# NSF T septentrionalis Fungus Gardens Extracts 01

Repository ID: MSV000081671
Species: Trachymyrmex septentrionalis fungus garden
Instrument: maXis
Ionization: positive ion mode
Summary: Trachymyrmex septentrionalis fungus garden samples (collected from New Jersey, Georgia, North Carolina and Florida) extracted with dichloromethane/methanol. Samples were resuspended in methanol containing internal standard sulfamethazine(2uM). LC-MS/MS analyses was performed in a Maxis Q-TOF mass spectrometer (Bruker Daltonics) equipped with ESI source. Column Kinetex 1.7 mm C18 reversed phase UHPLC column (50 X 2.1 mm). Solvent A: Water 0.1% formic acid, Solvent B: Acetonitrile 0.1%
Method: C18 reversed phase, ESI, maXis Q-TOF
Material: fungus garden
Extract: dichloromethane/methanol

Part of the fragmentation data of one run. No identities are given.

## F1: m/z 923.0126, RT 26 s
strong (>30%): 922.008
medium (5-30%): 923.033 922.996 922.133 922.192 923.116

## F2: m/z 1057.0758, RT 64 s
strong (>30%): 944.001
medium (5-30%): 945.003 491.395 583.498 503.851 406.039 499.447 506.499 650.729 739.876 204.084 706.097 926.623 922.071 855.665 1029.900 709.069 872.998 881.036 1013.136
weak (<5%): 545.017 913.684 922.472 921.988 828.270 946.037 666.966 785.845 641.815 828.066 923.021 1016.620 890.481 929.964 822.798 830.844

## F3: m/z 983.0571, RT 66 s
strong (>30%): 922.020
medium (5-30%): 944.004 795.409 736.724 507.960 733.790 923.001 706.791 759.951 923.061 605.977 822.605 657.999 676.076 979.982 925.006 236.749 730.727 868.843 708.827 840.085 782.841 768.714 490.059 718.746
weak (<5%): 694.074

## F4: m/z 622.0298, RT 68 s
strong (>30%): 622.028
medium (5-30%): 382.356 427.283 558.005 393.965 414.886 494.001 285.115 389.076 388.003 486.355 441.089 358.865 325.072 415.959 411.970 338.981 525.909 359.254 319.068
weak (<5%): 456.795 435.048 543.924

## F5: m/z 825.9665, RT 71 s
strong (>30%): 825.971
medium (5-30%): 822.007 434.184 530.042 540.650 308.049 716.172 245.995 586.001 685.786 622.758 249.152 520.030 319.237 430.876 587.016 593.109 680.047 545.898 750.754 371.075 562.920 588.746 502.928 619.886 460.950 608.840 521.964 662.967 523.016 505.136 528.853 677.962 537.023 554.791
weak (<5%): 607.812

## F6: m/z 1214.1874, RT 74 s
strong (>30%): 293.172 943.999
medium (5-30%): 922.008 292.162 945.028 615.891 858.450 249.157 636.881 850.280 1033.644 291.164 737.261 984.965 995.955 888.004 1086.057 939.765 332.190 913.869 1041.096 901.658 1075.853 961.697
weak (<5%): 1150.007

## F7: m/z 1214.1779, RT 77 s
strong (>30%): 293.178 943.987
medium (5-30%): 291.157 944.998 847.970 676.820 787.810 267.157 810.010 252.125 861.743 1167.657 629.617 292.153 294.179 294.782 1034.485 1098.558 909.736 912.759 845.668 1066.572 872.970 879.610 946.015 788.630 948.228 905.178
weak (<5%): 806.692

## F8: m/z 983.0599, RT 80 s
strong (>30%): 922.005
medium (5-30%): 690.711 923.008 663.021 343.004 855.071 404.202 428.515 402.164 944.000 583.821 877.049 669.054 789.730 293.169 715.126 281.057 236.086 541.738 602.928 782.738 462.864 664.671 802.073 827.114 853.707 682.940 693.433 575.950 806.989 871.008 644.017 835.959

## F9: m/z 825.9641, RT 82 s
strong (>30%): 825.970
medium (5-30%): 821.996 702.774 653.371 542.303 534.983 486.797 425.874 518.899 630.831 615.900 823.017 752.950 578.961 581.929 641.433 606.198 631.993 464.928 498.961 717.182 504.859 614.978 689.721 619.779 636.773 354.166 394.039 569.295 633.700
weak (<5%): 634.025

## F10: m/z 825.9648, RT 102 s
strong (>30%): 825.970
medium (5-30%): 673.030 679.903 208.020 187.008 566.731 583.105 346.818 589.989 710.759 538.918 637.803 468.831 419.756 635.751 459.155 572.815 692.902 823.973 450.886

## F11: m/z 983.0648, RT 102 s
strong (>30%): 922.010 923.012
medium (5-30%): 922.097 943.976 775.231 381.387 807.978 923.140 864.975 616.970 631.795 680.730 544.834 596.264 873.101 730.963 639.960 613.305 645.384 647.535 758.215 673.088 582.699 691.138 776.907 834.756 713.888
weak (<5%): 904.778

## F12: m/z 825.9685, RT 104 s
strong (>30%): 825.969
medium (5-30%): 822.036 550.806 465.971 642.418 682.842 438.971 572.761 427.031 503.809 546.743 564.963 680.836 295.177 624.026 413.267 613.761 711.133 624.633 472.967 726.845 488.933 606.806 824.142 462.920 546.844
weak (<5%): 636.345

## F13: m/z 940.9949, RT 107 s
strong (>30%): 756.596 424.971 359.884 507.499 681.680 492.681 869.690 808.007 548.209 498.996 752.829 901.992 690.796 625.827 700.695 789.345 821.880
medium (5-30%): 667.211

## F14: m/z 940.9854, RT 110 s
strong (>30%): 431.081 396.986 507.494 377.028 498.514 267.038 610.112 588.841 739.175 752.698 818.956 608.613 568.783 636.911 519.056 795.172 725.708 902.177 800.041 782.253 834.027 774.800 642.593 597.868
medium (5-30%): 698.649

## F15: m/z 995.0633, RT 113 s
strong (>30%): 922.016
medium (5-30%): 923.018 756.497 866.218 712.268 396.430 852.080 876.028 233.072 692.909 691.875 749.834 847.144 740.949 904.291 928.625 786.999 810.133
weak (<5%): 824.750 802.643

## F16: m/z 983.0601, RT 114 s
strong (>30%): 922.009 923.007
medium (5-30%): 453.524 426.950 448.108 885.963 590.634 789.985 355.071 821.144 943.977 726.212 640.751 642.965 944.996 134.014 455.187 396.801 803.101 775.908 802.598 851.993 747.743 809.757
weak (<5%): 772.822 407.868

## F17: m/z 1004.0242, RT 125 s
strong (>30%): 944.003
medium (5-30%): 945.003 796.791 453.042 608.851 485.158 711.805 913.990 921.996 808.827 670.864 705.889 667.669 757.954 444.889 811.039 630.921 774.980 668.806 367.118 792.751 587.938 836.866 634.910 945.474 685.564 908.386 948.004 945.097 989.237 850.862 939.834 945.911 922.039 943.885
weak (<5%): 834.865

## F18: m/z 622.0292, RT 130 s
strong (>30%): 622.027
medium (5-30%): 539.995 347.116 454.061 431.116 445.428 418.966 464.135 466.475 478.983 454.097 270.093 582.998 434.122 442.921 502.716 477.984 452.364 510.940 538.919 463.024 378.941 502.261 382.251 475.988 400.848
weak (<5%): 395.038

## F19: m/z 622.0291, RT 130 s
strong (>30%): 622.031
medium (5-30%): 540.992 477.995 558.047 333.142 540.008 374.026 369.144 475.992 483.168 379.885 471.972 359.261 321.014 379.053 460.022 586.242 353.174 458.987 559.027 455.989 521.962 412.141 354.693
weak (<5%): 444.961 478.285

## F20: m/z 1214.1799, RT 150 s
strong (>30%): 293.171 291.157 943.985
medium (5-30%): 294.173 292.158 944.994
weak (<5%): 301.068 295.175 879.101 926.387 311.181 716.474 741.313 853.865 1015.298 296.186 945.972 309.158 579.061 1083.003 277.041 805.002 881.730 946.912 944.058 921.100 926.589 1061.088 1051.539 806.844 377.217 1089.293 1177.882

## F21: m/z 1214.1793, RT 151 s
strong (>30%): 293.171 291.158
medium (5-30%): 943.993 294.179 292.158 487.796 722.647 944.967 309.189
weak (<5%): 941.222 1014.771 767.216 376.140 663.958 921.993 279.083 851.978 829.801 881.999 280.095 1071.043 827.315 810.570 922.961 295.169 301.075 993.914 296.040 874.220 614.378 946.989 944.099 991.017 1018.043 672.050 1169.304

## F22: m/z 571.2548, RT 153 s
strong (>30%): 301.073 293.172 302.077
medium (5-30%): 291.156 226.027 245.081 266.934 495.000 290.045 303.080 496.227 404.198 225.087 263.143 295.174 378.272 388.070 464.961 513.149 347.022 499.263 165.012 390.103 396.917 295.204
weak (<5%): 334.136 536.350 427.035 479.133 496.931

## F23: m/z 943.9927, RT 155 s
strong (>30%): 943.988
medium (5-30%): 718.695 657.996 275.086 347.099 568.439 310.170 855.335 550.354 302.086 880.015 799.740 701.428 686.840 789.989 289.143 625.785 659.046 808.308 766.857
weak (<5%): 891.279 760.949 602.687 623.087 630.111 552.759 591.222 816.973 279.093 927.926 870.265 927.438 779.184 823.039 609.012 735.079

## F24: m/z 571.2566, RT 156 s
strong (>30%): 301.073 293.174
medium (5-30%): 302.076 294.173 291.161
weak (<5%): 303.071 226.030 516.785 392.811 327.100 262.127 319.077 246.963 518.252 229.118 439.076 377.204 301.327 292.155 432.946 457.184 322.081 446.956 459.080 279.082 350.007 304.255 319.124 284.140 335.097

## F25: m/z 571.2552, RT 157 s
strong (>30%): 301.073 293.175
medium (5-30%): 294.172 302.076 292.154
weak (<5%): 303.068 291.151 289.010 389.157 476.878 553.078 226.028 357.944 299.061 542.992 445.126 497.995 313.016 386.988 208.016 319.088 297.354 322.210 298.859 308.916 319.020 469.020 312.876 348.054 360.010 301.996 454.896

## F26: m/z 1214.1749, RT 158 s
strong (>30%): 293.172
medium (5-30%): 294.173 943.986 301.071 292.156
weak (<5%): 816.537 804.765 695.997 923.588 1157.197 301.253 730.712 805.810 866.826 1197.971 692.030 856.415 741.161 1068.719 301.122 849.378 1009.400 1026.729 1047.918 652.189 808.180 1050.608 429.166 302.074 1023.198 1093.229 295.176 995.667 666.112 944.974 945.970

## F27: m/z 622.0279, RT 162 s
strong (>30%): 540.013 427.499 315.966 343.055 529.748 457.044 259.087 400.975 559.179 392.072 437.856 382.044 347.946 414.984 359.081 297.004 542.268 357.044 368.075 399.130 528.193 291.125 415.164 477.982 316.205 550.305 415.981 523.223 504.275 385.061 339.064 436.928
medium (5-30%): 341.150 368.685

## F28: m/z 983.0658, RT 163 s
strong (>30%): 922.004
medium (5-30%): 923.024 735.969 792.551 718.533 723.987 812.071 721.624 370.018 793.116 741.121 288.084 759.514 864.881 518.951 467.223 729.307 827.254 293.183 607.237 583.146 770.929 490.078 549.123 661.198 565.062 405.124 585.079 616.541 697.123 784.057 628.113 768.215 652.210 782.294 749.871

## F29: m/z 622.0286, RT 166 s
strong (>30%): 622.026
medium (5-30%): 540.000 291.159 392.222 580.910 404.951 245.072 289.109 511.233 308.990 357.012 511.181 418.910 310.173 329.108 505.107 500.085 431.424 279.107
weak (<5%): 422.702

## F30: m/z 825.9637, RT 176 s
strong (>30%): 825.962
medium (5-30%): 561.028 620.541 687.123 664.069 559.591 516.618 300.987 781.260 606.946 649.902 692.924 553.169 611.053 684.342 392.250 699.863 470.967 653.138 822.001 538.086 713.067 822.032 694.486 602.928

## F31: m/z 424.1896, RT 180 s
strong (>30%): 424.183 220.102
medium (5-30%): 409.195 357.112 356.204 294.984 203.086 405.155 348.185 406.083 221.098 369.019 314.833 320.105 377.202
weak (<5%): 406.036 204.084 287.038 195.034

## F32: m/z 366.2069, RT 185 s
strong (>30%): 208.096
medium (5-30%): 309.154 279.148 304.120 261.141 186.083 233.139 331.173 304.237 213.124 289.104 194.096 298.127 262.964 222.025 221.111 281.160 209.097 251.155 329.125 247.115 216.098 341.260
weak (<5%): 339.219

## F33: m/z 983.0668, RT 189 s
strong (>30%): 922.008
medium (5-30%): 420.147 289.147 719.505 518.011 398.216 851.993 545.274 803.187 922.126 537.103 842.283 740.719 639.219 688.875 690.996 754.033 735.095 500.177 647.033 723.224 498.116 708.211 923.001 460.223 489.481 780.137 792.285 853.106 961.853 572.018 726.878 860.243 920.184 532.028 981.286

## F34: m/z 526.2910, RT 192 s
strong (>30%): 526.290
medium (5-30%): 457.728 239.104 346.977 204.135 273.109 371.063 320.159 355.441 421.490 465.198 341.127 280.175 379.015 388.870 364.946 342.917 181.069 430.843 349.136 340.200 367.133 270.067 280.896 321.061 381.073 492.279 259.048 383.046 301.175 360.041 447.916 523.240
weak (<5%): 281.104 342.057 309.112

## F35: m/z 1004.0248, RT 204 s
strong (>30%): 943.991
medium (5-30%): 518.218 536.187 642.879 201.022 431.978 791.227 459.558 596.898 722.179 778.935 622.155 721.220 922.014 442.831 602.311 689.071 753.987 750.560 791.375 845.971 348.145 530.255 716.877 829.955 838.404 741.199 881.876 944.989 430.064 622.730 511.852 508.204 545.997 468.921 731.394

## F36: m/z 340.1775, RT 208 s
strong (>30%): 338.197 271.214 296.045 183.117 314.133 316.152 204.117 233.030 336.916 281.072 225.054 240.169 296.904 232.960
medium (5-30%): 273.145 307.113 199.055 312.846

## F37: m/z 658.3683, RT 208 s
strong (>30%): 658.372
medium (5-30%): 439.924 339.101 487.175 366.905 626.338 445.215 267.097 564.885 177.112 425.229 502.087 349.085 337.012 474.257 331.136 492.949 545.854 232.073 414.973 529.066 384.082 599.237 521.071 582.384 419.158 183.152 422.137 496.046 656.202 185.104 509.942 577.281 653.750 426.922 488.251

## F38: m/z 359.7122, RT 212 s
strong (>30%): 249.119 313.204 182.053 242.860 199.097 255.156 216.118 258.867 295.189 287.027 298.219 339.065 191.022 253.129 269.945 280.098 195.120
medium (5-30%): 326.150 226.075 216.200

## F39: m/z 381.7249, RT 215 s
strong (>30%): 359.182 293.139 240.112 350.178 238.018 349.229 181.087 191.085 218.106 201.115
medium (5-30%): 321.136 375.202 305.036 361.237 262.122 344.948 361.103 287.144 337.202 227.031 347.161 288.068 325.112 230.018 233.065 281.095 245.092 261.128

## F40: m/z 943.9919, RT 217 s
strong (>30%): 943.990
medium (5-30%): 218.108 349.938 611.783 576.982 498.498 683.869 674.053 678.164 483.148 503.054 881.983 229.103 433.474 574.122 498.658 563.054 841.156 587.277 768.866 538.733 732.018 544.166 590.299 746.882 616.894 823.127 278.137 719.964 745.610 537.971 639.978 410.204 640.302 869.226 640.988
